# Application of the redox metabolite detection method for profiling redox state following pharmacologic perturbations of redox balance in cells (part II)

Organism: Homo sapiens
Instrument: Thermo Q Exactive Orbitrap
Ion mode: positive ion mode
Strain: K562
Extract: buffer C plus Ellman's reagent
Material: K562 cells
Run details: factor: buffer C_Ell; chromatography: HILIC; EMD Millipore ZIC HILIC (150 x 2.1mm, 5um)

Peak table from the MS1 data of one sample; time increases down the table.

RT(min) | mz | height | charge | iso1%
2.64 | 187.126 | 1.8e5 | - | -
2.64 | 560.469 | 1.3e5 | - | -
2.64 | 182.165 | 1.1e5 | - | -
2.64 | 208.169 | 1.1e5 | - | -
2.64 | 199.169 | 9.3e4 | - | -
2.68 | 168.123 | 1.0e6 | - | -
2.68 | 196.154 | 4.1e5 | - | -
2.68 | 170.045 | 3.9e5 | - | -
2.68 | 431.036 | 3.6e5 | - | -
2.68 | 89.060 | 2.8e5 | - | -
2.68 | 188.055 | 2.4e5 | - | -
2.68 | 91.054 | 1.5e5 | - | -
2.68 | 399.250 | 1.4e5 | - | -
2.68 | 537.166 | 1.1e5 | - | -
2.72 | 304.299 | 3.6e5 | - | -
2.72 | 360.361 | 2.2e5 | - | -
2.72 | 687.214 | 2.1e5 | - | -
2.75 | 332.330 | 4.5e5 | - | -
2.75 | 122.096 | 2.9e5 | - | -
2.75 | 249.205 | 2.9e5 | - | -
2.75 | 440.267 | 2.6e5 | - | -
2.75 | 703.544 | 2.3e5 | - | -
2.75 | 402.357 | 2.2e5 | - | -
2.75 | 402.176 | 2.2e5 | - | -
2.75 | 409.182 | 2.1e5 | - | -
2.79 | 175.104 | 9.1e5 | 3 | 41
2.79 | 175.139 | 5.9e5 | - | -
2.79 | 152.043 | 3.7e5 | - | -
2.79 | 114.066 | 3.6e5 | - | -
2.82 | 213.074 | 6.7e5 | - | -
2.82 | 86.071 | 4.3e5 | - | -
2.82 | 157.108 | 2.4e5 | - | -
2.86 | 103.074 | 5.5e5 | - | -
2.86 | 73.048 | 5.1e5 | - | -
2.86 | 174.804 | 4.0e5 | - | -
2.86 | 130.101 | 2.5e5 | - | -
2.86 | 813.620 | 2.3e5 | - | -
2.86 | 752.555 | 1.8e5 | - | -
2.90 | 90.055 | 4.5e5 | - | -
2.90 | 111.092 | 2.2e5 | - | -
